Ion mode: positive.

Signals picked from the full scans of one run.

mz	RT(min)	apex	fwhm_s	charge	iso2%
186.964	6.03	4.3e1	16	-	-
143.960	6.05	9.1e0	5	-	-
775.221	6.06	2.4e1	5	-	-
115.972	6.06	1.8e1	3	-	-
699.209	6.06	1.3e1	4	-	-
353.097	6.06	1.0e1	7	-	-
102.097	6.07	1.8e1	6	-	-
158.010	6.08	1.9e1	4	-	-
139.988	6.08	1.5e1	5	-	-
158.004	6.11	1.2e1	5	-	-
145.927	6.11	1.1e1	4	-	-
671.208	6.11	8.1e0	4	-	-
689.211	6.12	4.9e1	5	-	-
186.959	6.13	4.1e1	7	-	-
690.226	6.13	1.8e1	4	-	-
629.145	6.14	2.0e1	3	-	-
184.985	6.15	8.1e0	3	-	-
114.969	6.16	1.2e1	3	-	-
139.990	6.18	1.9e1	5	-	-
112.962	6.20	1.7e1	4	-	-
130.012	6.20	1.1e1	8	-	-
102.094	6.22	2.0e1	11	-	-
139.014	6.22	8.1e0	3	-	-
117.961	6.23	8.1e0	6	-	-
186.962	6.24	4.2e1	11	-	-
111.983	6.24	1.8e1	7	-	-
115.965	6.26	1.4e1	6	-	-
714.304	6.27	8.1e0	7	-	-
179.146	6.27	2.1e1	2	-	-
145.935	6.27	1.2e1	4	-	-
156.968	6.30	1.2e1	5	-	-
111.524	6.30	9.1e0	6	-	-
241.891	6.32	1.2e1	7	-	-
431.146	6.33	1.1e1	4	-	-
130.008	6.33	9.3e0	12	-	-
114.976	6.33	8.6e0	5	-	-
669.194	6.34	1.3e1	3	-	-
100.510	6.36	1.5e1	14	-	-
117.934	6.36	1.1e1	3	-	-
559.188	6.38	3.0e1	6	-	-
102.091	6.38	2.4e1	4	-	-
778.242	6.39	3.2e1	6	-	-
798.280	6.41	2.5e1	4	-	-
158.006	6.42	1.9e1	17	-	-
112.961	6.45	1.2e1	4	-	-
139.991	6.46	1.7e1	4	-	-
111.987	6.47	2.6e1	13	-	-
112.017	6.49	2.6e1	5	-	-
156.973	6.49	1.0e1	5	-	-
100.511	6.51	1.7e1	7	-	-
115.969	6.52	2.0e1	10	-	-
176.972	6.52	8.1e0	12	-	-
114.974	6.53	1.5e1	4	-	-
143.964	6.55	1.4e1	6	-	-
186.958	6.55	4.6e1	6	-	-
130.012	6.55	1.0e1	8	-	-
169.982	6.56	2.4e1	7	-	-
130.008	6.59	9.1e0	5	-	-
114.976	6.60	1.3e1	3	-	-
139.988	6.62	1.5e1	6	-	-
156.968	6.62	8.9e0	5	-	-
185.986	6.62	8.5e0	3	-	-
115.967	6.63	1.8e1	7	-	-
315.242	6.66	1.5e1	6	-	-
241.897	6.67	9.0e0	9	-	-
169.987	6.69	1.7e1	5	-	-
113.019	6.69	8.9e0	4	-	-
158.007	6.70	1.6e1	4	-	-
112.962	6.70	1.6e1	10	-	-
557.190	6.70	9.1e0	4	-	-
130.010	6.71	1.1e1	5	-	-
208.938	6.72	9.1e0	3	-	-
139.990	6.73	1.8e1	6	-	-
102.096	6.74	1.4e1	3	-	-
145.936	6.76	1.5e1	7	-	-
143.962	6.76	1.2e1	8	-	-
258.896	6.77	1.1e1	6	-	-
1462.015	6.78	1.3e1	3	-	-
149.958	6.78	1.2e1	5	-	-
102.093	6.79	2.1e1	11	-	-
158.005	6.79	1.7e1	4	-	-
100.513	6.81	1.7e1	5	-	-
111.522	6.82	9.1e0	4	-	-
186.962	6.83	5.2e1	47	-	-
169.984	6.86	2.0e1	5	-	-
112.966	6.86	1.9e1	5	-	-
158.003	6.86	1.7e1	4	-	-
159.964	6.86	1.1e1	2	-	-
303.894	6.86	1.0e1	3	-	-
112.019	6.87	3.5e1	67	-	-
110.021	6.87	2.4e1	34	-	-
169.979	6.87	1.7e1	4	-	-
113.019	6.87	1.0e1	7	-	-
142.963	6.87	9.1e0	5	-	-
154.999	6.91	2.8e1	4	-	-
159.972	6.93	1.9e1	5	-	-
158.007	6.93	2.1e1	10	-	-
145.940	6.97	1.6e1	7	-	-
112.516	6.97	8.1e0	3	-	-
111.986	6.98	3.2e1	12	-	-
